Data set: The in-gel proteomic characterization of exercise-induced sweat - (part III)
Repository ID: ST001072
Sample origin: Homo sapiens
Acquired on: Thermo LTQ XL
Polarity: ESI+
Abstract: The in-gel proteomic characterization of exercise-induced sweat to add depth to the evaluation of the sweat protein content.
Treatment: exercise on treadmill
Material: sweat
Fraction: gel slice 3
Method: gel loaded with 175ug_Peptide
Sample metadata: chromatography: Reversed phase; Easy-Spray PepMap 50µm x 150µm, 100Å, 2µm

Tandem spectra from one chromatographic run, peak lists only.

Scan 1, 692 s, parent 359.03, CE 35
mass Abund
264.76 0.055
268.39 0.042
270.17 0.051
274.83 0.027
287.11 0.032
312.87 0.021
327.10 0.052
333.94 0.022
340.91 1.000
342.02 0.070
358.95 0.078

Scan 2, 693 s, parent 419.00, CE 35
mass Abund
276.08 0.026
301.11 0.027
304.84 0.112
309.36 0.031
312.89 0.022
324.98 0.307
329.10 0.044
330.18 0.081
331.09 0.042
347.03 0.025
347.92 0.033
358.06 0.020
361.02 0.033
375.26 0.027
377.03 0.029
383.14 0.064
391.17 0.048
400.40 0.421
401.07 1.000
401.98 0.175
403.06 0.365
419.12 0.037

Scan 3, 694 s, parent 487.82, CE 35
mass Abund
333.97 0.035
351.14 0.116
368.78 0.036
372.23 0.058
373.41 0.093
374.40 0.034
386.88 0.037
392.11 0.038
392.99 0.344
393.87 0.140
402.22 0.038
426.20 0.030
426.98 0.034
428.97 0.049
441.32 0.050
442.86 0.052
444.07 0.152
468.34 0.127
469.08 0.608
469.88 1.000
470.88 0.218
487.53 0.233

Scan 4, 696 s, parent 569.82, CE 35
mass Abund
432.46 0.091
433.49 0.121
434.14 0.115
445.74 0.055
454.88 0.234
455.94 0.205
472.94 0.111
475.14 0.112
475.91 0.224
480.27 0.073
482.97 0.053
493.83 0.047
496.96 0.099
525.18 0.063
525.90 0.146
533.06 0.093
541.44 0.081
550.40 0.141
551.18 0.591
551.94 1.000
552.85 0.168
569.75 0.306

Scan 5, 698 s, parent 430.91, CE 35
mass Abund
158.86 1.000
294.41 0.036
295.05 0.140
317.03 0.137
334.85 0.022
335.96 0.024
336.98 0.293
341.22 0.024
342.07 0.082
343.06 0.051
360.03 0.024
385.22 0.025
386.25 0.024
387.12 0.024
411.93 0.043
412.85 0.245
430.94 0.028

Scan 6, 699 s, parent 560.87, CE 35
mass Abund
158.92 0.062
294.89 0.055
364.54 0.048
423.08 0.059
424.91 0.461
446.08 0.186
446.95 0.113
464.57 0.048
465.87 0.055
466.87 0.599
475.74 0.072
497.98 0.048
499.32 0.049
500.75 0.068
516.03 0.073
531.90 0.077
539.82 0.071
541.16 0.259
541.97 0.381
542.80 1.000
543.63 0.237
560.89 0.153

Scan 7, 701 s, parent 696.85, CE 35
mass Abund
560.37 0.252
561.00 1.000
577.80 0.021
582.12 0.056
582.80 0.113
600.84 0.026
602.74 0.117
611.56 0.021
624.98 0.024
652.25 0.031
652.94 0.031
667.81 0.022
678.22 0.108
678.89 0.170
696.52 0.040

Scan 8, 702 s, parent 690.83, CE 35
mass Abund
379.78 0.045
554.27 0.093
554.98 0.277
575.92 0.087
576.80 0.396
595.88 0.085
596.89 0.560
602.98 0.037
604.55 0.042
605.76 0.038
613.78 0.041
627.09 0.038
629.01 0.073
645.05 0.068
647.21 0.097
649.65 0.042
662.51 0.051
663.19 0.052
671.22 0.064
672.60 1.000
673.71 0.099
690.52 0.092

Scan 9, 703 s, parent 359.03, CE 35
mass Abund
223.04 0.023
261.03 0.026
264.97 0.118
269.16 0.056
270.12 0.031
298.98 0.020
300.88 0.025
314.54 0.036
315.23 0.026
326.88 0.035
328.17 0.023
331.08 0.030
339.04 0.050
340.97 1.000
341.96 0.045
359.02 0.071

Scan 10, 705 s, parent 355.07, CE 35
mass Abund
261.10 0.035
266.92 1.000
284.83 0.123
310.99 0.055
313.96 0.023
325.33 0.022
336.93 0.208
337.89 0.038
339.00 0.024

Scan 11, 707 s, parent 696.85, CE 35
mass Abund
560.83 1.000
581.93 0.021
582.96 0.098
602.66 0.082
677.76 0.041
678.85 0.226
679.84 0.021

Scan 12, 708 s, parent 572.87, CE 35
mass Abund
328.16 0.039
341.11 0.041
436.08 0.071
436.93 0.187
457.63 0.087
458.87 0.246
477.37 0.039
478.84 0.182
485.44 0.035
492.11 0.035
493.22 0.044
496.75 0.038
510.88 0.136
512.04 0.038
527.15 0.078
528.53 0.141
534.91 0.043
544.74 0.061
553.78 0.122
554.78 1.000
555.75 0.167
572.75 0.164

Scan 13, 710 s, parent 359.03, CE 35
mass Abund
194.93 0.022
240.94 0.025
265.12 0.089
269.07 0.029
269.97 0.076
288.44 0.024
297.03 0.026
315.13 0.044
323.00 0.022
339.00 0.049
340.81 1.000
341.98 0.131
343.08 0.027
358.80 0.139

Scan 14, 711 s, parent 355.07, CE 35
mass Abund
260.84 0.043
267.13 1.000
284.67 0.099
311.08 0.024
336.91 0.254
338.01 0.041
339.02 0.044
354.81 0.050

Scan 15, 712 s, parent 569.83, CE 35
mass Abund
432.84 0.180
433.83 0.106
454.90 0.305
455.80 0.201
472.65 0.198
474.95 0.139
475.81 0.383
476.94 0.078
484.87 0.075
490.06 0.092
507.05 0.077
509.84 0.092
512.64 0.083
523.99 0.115
533.47 0.077
540.92 0.078
548.88 0.083
550.16 0.105
551.08 0.833
551.86 1.000
552.86 0.087
569.47 0.227

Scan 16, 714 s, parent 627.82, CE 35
mass Abund
490.24 0.056
491.03 0.414
491.89 0.199
512.85 0.203
513.90 0.267
515.10 0.070
530.85 0.051
532.87 0.421
533.84 0.294
537.27 0.058
539.08 0.047
542.80 0.111
552.87 0.057
564.93 0.047
581.57 0.187
583.82 0.189
599.98 0.098
607.79 0.049
608.94 0.777
609.87 1.000
610.73 0.128
627.43 0.144

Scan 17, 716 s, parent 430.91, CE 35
mass Abund
158.93 1.000
294.89 0.251
316.04 0.029
316.85 0.054
336.94 0.341
341.12 0.040
341.99 0.062
343.01 0.035
386.85 0.022
412.29 0.099
412.95 0.190
430.96 0.026

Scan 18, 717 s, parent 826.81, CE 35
mass Abund
544.92 0.037
560.94 0.051
689.96 0.233
690.85 1.000
707.81 0.101
711.69 0.089
712.65 0.283
729.83 0.034
730.86 0.041
732.74 0.306
740.89 0.068
741.96 0.040
750.66 0.039
762.99 0.037
780.80 0.058
783.17 0.037
790.91 0.073
806.53 0.093
807.83 0.166
808.72 0.336
809.58 0.057
826.91 0.084

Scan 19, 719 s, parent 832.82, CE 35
mass Abund
424.91 0.113
430.87 0.044
560.78 0.128
695.98 0.149
696.87 1.000
717.83 0.080
718.68 0.164
738.32 0.073
738.93 0.122
748.08 0.030
786.49 0.042
796.56 0.024
813.29 0.046
814.16 0.131
814.82 0.216
815.73 0.041
832.44 0.040

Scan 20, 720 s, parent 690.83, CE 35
mass Abund
502.81 0.063
554.15 0.135
554.84 0.546
576.07 0.320
576.99 0.430
594.31 0.048
596.12 0.173
596.88 1.000
605.88 0.117
608.06 0.048
614.85 0.078
628.64 0.116
630.52 0.058
644.42 0.095
645.73 0.072
646.76 0.100
654.32 0.062
672.12 0.515
672.87 0.741
673.70 0.091
675.12 0.064
691.13 0.125

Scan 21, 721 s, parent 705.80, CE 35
mass Abund
455.38 0.037
568.87 0.178
569.89 0.422
572.95 0.069
590.88 0.162
591.81 0.433
610.97 0.072
611.93 0.276
620.34 0.061
621.05 0.113
629.25 0.080
636.24 0.035
643.04 0.036
659.67 0.059
660.94 0.051
662.01 0.127
668.80 0.156
670.14 0.047
686.84 0.301
687.77 1.000
688.78 0.069
706.16 0.054

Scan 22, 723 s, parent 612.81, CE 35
mass Abund
469.84 0.063
475.98 0.306
476.93 0.346
497.81 0.224
498.84 0.348
517.67 0.214
518.86 0.747
524.90 0.105
526.61 0.110
528.30 0.067
536.94 0.067
548.94 0.099
567.08 0.102
567.74 0.062
568.93 0.128
570.74 0.096
576.00 0.074
585.21 0.073
593.17 0.120
593.90 0.827
594.84 1.000
612.80 0.125

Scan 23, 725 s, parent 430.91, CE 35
mass Abund
158.91 1.000
294.92 0.232
316.94 0.041
336.89 0.332
342.02 0.064
411.92 0.047
412.79 0.218
430.98 0.023

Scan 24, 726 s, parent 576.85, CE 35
mass Abund
310.97 0.125
439.87 0.095
440.84 0.156
461.78 0.112
462.96 0.181
470.11 0.039
481.90 0.109
482.84 0.247
491.18 0.030
491.91 0.033
500.33 0.036
504.11 0.056
513.67 0.066
514.57 0.038
530.79 0.047
532.81 0.053
540.71 0.066
556.92 0.037
557.89 0.228
558.89 1.000
559.86 0.089
576.45 0.101

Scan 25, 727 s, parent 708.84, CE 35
mass Abund
520.72 0.061
572.24 0.104
572.85 0.670
593.06 0.080
594.24 0.403
595.05 0.293
614.32 0.180
614.98 0.478
623.48 0.085
624.13 0.048
632.26 0.082
632.97 0.090
637.27 0.095
649.10 0.091
662.93 0.080
664.88 0.079
669.86 0.059
672.94 0.104
690.20 0.597
690.84 1.000
692.03 0.141
708.70 0.163

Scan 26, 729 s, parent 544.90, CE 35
mass Abund
158.95 0.161
407.99 0.057
408.80 0.087
430.06 0.035
431.02 0.192
449.73 0.090
450.89 0.284
468.58 0.044
471.09 0.028
472.86 0.041
482.03 0.028
498.56 0.046
501.11 0.065
503.19 0.033
508.06 0.027
509.90 0.033
525.37 0.094
526.27 0.194
526.91 1.000
527.89 0.106
534.07 0.030
544.71 0.142

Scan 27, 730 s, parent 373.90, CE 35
mass Abund
158.96 0.262
259.69 0.192
278.86 0.093
279.97 0.225
288.32 0.085
301.94 0.058
303.08 0.088
313.06 0.058
314.25 0.061
315.13 0.057
328.00 0.088
328.96 0.149
329.96 0.163
331.15 0.048
337.89 0.121
342.99 0.051
344.95 0.064
352.97 0.081
354.98 0.900
355.93 1.000
356.87 0.126
373.74 0.127

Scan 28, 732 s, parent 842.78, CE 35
mass Abund
560.84 0.515
688.86 0.067
705.76 0.247
706.88 0.538
724.42 0.079
727.91 0.364
728.79 0.551
746.56 0.101
747.79 0.070
748.73 0.246
756.44 0.047
766.56 0.046
778.75 0.102
779.85 0.054
795.35 0.053
797.77 0.047
798.85 0.077
806.12 0.064
823.83 0.626
824.76 1.000
825.69 0.075
842.93 0.091

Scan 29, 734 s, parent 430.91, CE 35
mass Abund
158.92 1.000
294.27 0.026
294.98 0.202
317.05 0.042
336.82 0.343
341.09 0.026
341.96 0.038
343.06 0.036
412.68 0.280
430.89 0.031

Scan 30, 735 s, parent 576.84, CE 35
mass Abund
311.02 0.182
439.90 0.120
440.77 0.193
460.84 0.035
461.89 0.091
462.92 0.286
482.01 0.138
482.92 0.480
483.90 0.037
491.07 0.052
491.77 0.039
495.98 0.039
500.06 0.039
513.76 0.089
531.23 0.070
531.88 0.041
555.55 0.036
557.31 0.113
558.17 0.355
558.88 1.000
559.91 0.078
576.98 0.152

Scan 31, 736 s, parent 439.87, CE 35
mass Abund
158.96 0.035
303.06 0.075
312.70 0.024
324.87 0.026
325.98 0.101
343.88 0.020
344.91 0.214
345.97 0.040
354.67 0.064
367.82 0.049
376.87 0.026
380.93 0.021
393.54 0.033
395.70 0.055
396.66 0.022
408.83 0.026
412.09 0.037
418.67 0.024
420.90 0.444
421.85 1.000
422.91 0.045
439.89 0.076

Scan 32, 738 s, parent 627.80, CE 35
mass Abund
490.95 0.363
491.95 0.217
512.82 0.306
513.87 0.141
530.98 0.054
532.88 0.587
533.86 0.245
541.16 0.080
542.58 0.051
550.50 0.060
555.93 0.055
563.95 0.080
564.97 0.089
568.13 0.044
582.85 0.081
583.99 0.075
590.97 0.130
594.62 0.046
608.74 1.000
609.77 0.532
610.72 0.070
627.67 0.114

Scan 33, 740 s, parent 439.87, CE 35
mass Abund
159.05 0.046
302.82 0.091
303.98 0.064
325.16 0.056
325.93 0.105
343.22 0.035
344.90 0.282
345.93 0.197
354.33 0.069
362.63 0.054
382.39 0.042
392.62 0.032
396.23 0.047
398.63 0.075
403.71 0.036
410.79 0.048
419.06 0.064
420.82 0.604
421.97 1.000
423.12 0.120
431.64 0.062
439.81 0.092

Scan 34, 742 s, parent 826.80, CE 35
mass Abund
554.90 0.036
560.94 0.047
689.87 0.144
690.95 1.000
707.96 0.091
709.02 0.025
711.83 0.142
712.72 0.213
732.00 0.046
732.83 0.232
750.16 0.045
763.82 0.046
780.82 0.039
782.86 0.026
788.64 0.028
789.97 0.042
790.93 0.034
806.73 0.032
807.82 0.160
808.65 0.303
809.75 0.043
826.61 0.045

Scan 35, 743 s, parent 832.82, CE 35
mass Abund
424.91 0.045
430.98 0.036
560.78 0.131
695.98 0.162
696.81 1.000
717.83 0.053
718.83 0.136
738.06 0.043
738.77 0.207
756.81 0.020
786.52 0.028
814.05 0.125
814.81 0.197
832.83 0.034

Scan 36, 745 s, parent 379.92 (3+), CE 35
mass Abund
243.89 0.753
265.81 0.219
280.93 0.081
282.88 0.204
284.83 0.048
285.83 0.750
294.87 0.254
307.18 0.085
316.89 0.152
320.60 0.067
333.17 0.104
335.27 0.141
336.27 0.082
336.98 0.062
338.86 0.079
342.01 0.058
344.21 0.048
351.31 0.053
358.89 0.122
361.14 1.000
361.95 0.754
362.82 0.372

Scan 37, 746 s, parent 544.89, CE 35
mass Abund
158.88 0.199
408.02 0.038
408.93 0.138
419.12 0.024
430.74 0.118
440.78 0.027
449.76 0.051
450.88 0.323
451.91 0.041
468.11 0.086
468.92 0.042
481.89 0.022
483.06 0.038
487.68 0.032
497.15 0.025
501.15 0.039
508.59 0.071
516.57 0.034
526.00 0.161
526.87 1.000
527.80 0.096
544.64 0.119

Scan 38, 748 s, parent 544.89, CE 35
mass Abund
159.00 0.215
408.97 0.089
430.19 0.038
431.10 0.169
445.06 0.027
450.76 0.502
451.69 0.041
457.02 0.028
459.11 0.043
482.93 0.029
486.69 0.052
499.91 0.036
500.85 0.049
506.52 0.028
508.39 0.034
509.00 0.073
514.79 0.027
524.81 0.063
526.13 0.211
526.85 1.000
527.90 0.058
544.86 0.163

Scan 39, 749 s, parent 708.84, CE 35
mass Abund
551.38 0.048
572.77 0.639
590.01 0.058
593.82 0.258
594.92 0.601
613.65 0.145
614.74 1.000
623.97 0.129
628.62 0.074
631.83 0.077
632.65 0.183
663.12 0.067
665.07 0.065
672.88 0.212
688.21 0.048
688.83 0.101
690.15 0.269
690.80 0.799
691.63 0.128
692.63 0.054
699.42 0.061
708.64 0.097

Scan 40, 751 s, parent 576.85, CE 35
mass Abund
311.01 0.075
440.33 0.120
441.16 0.108
461.75 0.048
462.86 0.310
481.01 0.064
481.90 0.142
482.86 0.445
491.42 0.041
500.70 0.047
514.13 0.038
515.11 0.057
530.94 0.042
532.03 0.036
533.02 0.081
540.98 0.091
546.93 0.051
556.88 0.051
558.01 0.284
558.84 1.000
559.88 0.075
577.10 0.040

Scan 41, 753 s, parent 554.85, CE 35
mass Abund
396.69 0.039
418.02 0.103
418.96 0.200
439.76 0.058
440.92 0.177
459.13 0.046
460.00 0.179
460.96 0.723
478.09 0.091
478.93 0.091
492.78 0.035
509.05 0.085
510.22 0.079
511.07 0.057
517.00 0.069
518.35 0.053
535.24 0.072
536.27 0.701
536.91 1.000
537.81 0.068
545.71 0.044
554.83 0.177

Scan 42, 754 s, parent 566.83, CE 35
mass Abund
430.39 0.174
431.01 0.698
447.07 0.021
449.25 0.025
451.99 0.037
452.90 0.218
454.28 0.021
471.00 0.033
472.02 0.067
472.90 0.392
473.91 0.032
490.22 0.031
491.13 0.020
523.02 0.023
529.43 0.039
530.75 0.056
546.37 0.043
547.25 0.026
548.09 0.265
548.80 1.000
549.84 0.063
566.88 0.190

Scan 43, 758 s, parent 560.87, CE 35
mass Abund
158.87 0.130
362.44 0.033
403.97 0.033
423.88 0.073
424.83 0.347
446.21 0.085
447.05 0.145
466.06 0.085
466.93 0.633
475.99 0.041
484.83 0.048
515.15 0.042
516.05 0.038
516.95 0.070
524.34 0.038
524.98 0.060
540.12 0.034
540.96 0.036
542.11 0.340
542.85 1.000
543.91 0.178
560.90 0.305

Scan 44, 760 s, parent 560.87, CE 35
mass Abund
158.93 0.141
372.77 0.029
424.75 0.351
446.28 0.044
447.02 0.100
466.38 0.230
467.05 0.561
478.58 0.029
484.39 0.061
487.97 0.028
514.02 0.035
515.12 0.039
516.27 0.048
517.29 0.055
524.82 0.051
539.79 0.033
540.79 0.086
541.98 0.266
542.91 1.000
543.80 0.114
551.06 0.030
560.88 0.132

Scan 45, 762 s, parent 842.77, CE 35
mass Abund
560.98 0.441
570.06 0.054
705.69 0.501
706.84 0.828
727.25 0.157
727.92 0.426
728.82 0.858
745.49 0.062
746.65 0.076
747.98 0.151
748.81 0.280
756.53 0.066
757.73 0.077
778.20 0.092
779.11 0.062
796.78 0.085
805.98 0.087
806.83 0.135
822.73 0.064
823.66 0.409
824.68 1.000
842.69 0.174

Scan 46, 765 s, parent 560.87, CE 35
mass Abund
159.02 0.110
423.97 0.076
424.90 0.344
446.70 0.077
447.41 0.026
464.70 0.041
466.03 0.125
466.82 0.548
467.80 0.026
475.04 0.027
476.03 0.029
483.59 0.028
484.78 0.060
515.52 0.057
516.34 0.023
518.16 0.026
524.96 0.049
540.88 0.035
541.70 0.121
542.82 1.000
558.35 0.020
560.87 0.134

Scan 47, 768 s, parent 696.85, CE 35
mass Abund
560.79 1.000
582.71 0.081
602.91 0.123
650.70 0.021
678.10 0.059
678.80 0.122
696.96 0.021

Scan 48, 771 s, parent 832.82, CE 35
mass Abund
424.96 0.055
430.98 0.061
560.93 0.124
695.90 0.121
696.75 1.000
717.69 0.045
718.71 0.207
738.25 0.067
738.88 0.119
786.66 0.030
796.52 0.035
813.92 0.100
814.76 0.197
832.78 0.045

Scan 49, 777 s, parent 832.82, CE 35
mass Abund
424.89 0.041
430.95 0.030
560.18 0.028
560.93 0.118
696.63 1.000
700.65 0.021
717.72 0.059
718.85 0.130
738.61 0.170
813.73 0.076
814.73 0.239

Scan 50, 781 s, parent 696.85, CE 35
mass Abund
560.86 1.000
582.04 0.021
582.96 0.068
602.81 0.175
660.80 0.020
677.71 0.026
678.81 0.161

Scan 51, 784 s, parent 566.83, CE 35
mass Abund
430.14 0.119
430.94 0.868
452.41 0.123
453.10 0.171
454.82 0.025
472.16 0.073
472.89 0.349
490.14 0.022
520.56 0.050
521.94 0.043
522.96 0.027
530.70 0.057
546.81 0.064
548.04 0.233
548.86 1.000
549.94 0.035
566.68 0.210

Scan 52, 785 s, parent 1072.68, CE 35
mass Abund
800.10 0.069
800.91 0.062
821.71 0.078
878.41 0.080
935.61 1.000
936.63 0.887
939.83 0.132
954.08 0.085
954.81 0.063
957.66 0.819
958.65 0.319
975.74 0.077
977.45 0.258
978.58 0.348
979.72 0.064
1008.77 0.059
1025.04 0.073
1025.85 0.071
1035.82 0.063
1036.83 0.063
1053.70 0.551
1054.78 0.277

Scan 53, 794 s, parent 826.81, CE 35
mass Abund
560.90 0.045
689.94 0.150
690.76 1.000
707.55 0.037
708.51 0.058
711.69 0.153
712.86 0.321
730.16 0.053
731.13 0.040
732.78 0.277
763.67 0.044
764.76 0.028
767.23 0.022
779.79 0.038
780.89 0.027
782.42 0.030
790.58 0.053
806.27 0.045
807.59 0.089
808.68 0.411
809.59 0.031
826.65 0.073

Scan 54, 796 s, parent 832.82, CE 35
mass Abund
424.88 0.059
431.04 0.038
560.44 0.052
561.05 0.074
696.13 0.284
696.88 1.000
718.02 0.085
718.75 0.187
736.12 0.026
738.83 0.237
786.61 0.034
796.12 0.025
796.89 0.040
812.69 0.023
813.93 0.146
814.72 0.327
815.64 0.033
832.45 0.021

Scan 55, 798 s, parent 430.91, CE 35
mass Abund
158.90 1.000
294.92 0.224
316.61 0.033
336.28 0.063
337.00 0.305
342.03 0.071
343.05 0.036
411.83 0.066
412.80 0.205
430.93 0.042

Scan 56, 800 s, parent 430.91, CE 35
mass Abund
158.94 1.000
294.95 0.172
336.94 0.367
341.00 0.027
342.04 0.030
411.92 0.047
412.83 0.207
430.88 0.040

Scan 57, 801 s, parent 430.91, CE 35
mass Abund
159.03 1.000
295.02 0.180
316.96 0.038
336.87 0.317
341.02 0.022
342.00 0.051
342.86 0.021
411.83 0.036
412.83 0.210
430.91 0.025

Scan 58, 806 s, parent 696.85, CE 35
mass Abund
560.40 0.110
561.01 1.000
582.94 0.086
602.62 0.223
678.11 0.066
678.75 0.161
679.58 0.026
696.93 0.025

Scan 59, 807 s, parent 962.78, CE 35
mass Abund
561.08 0.024
825.71 0.095
826.75 1.000
847.79 0.095
848.65 0.117
868.64 0.266
916.83 0.022
943.78 0.035
944.56 0.154
962.79 0.050

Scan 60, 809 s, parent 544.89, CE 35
mass Abund
159.05 0.143
388.86 0.024
407.92 0.021
408.97 0.058
430.39 0.027
431.01 0.135
449.74 0.034
450.85 0.284
451.94 0.021
468.73 0.041
472.97 0.021
498.88 0.056
500.99 0.035
508.87 0.088
524.36 0.022
525.33 0.043
526.74 1.000
527.71 0.127
544.78 0.090
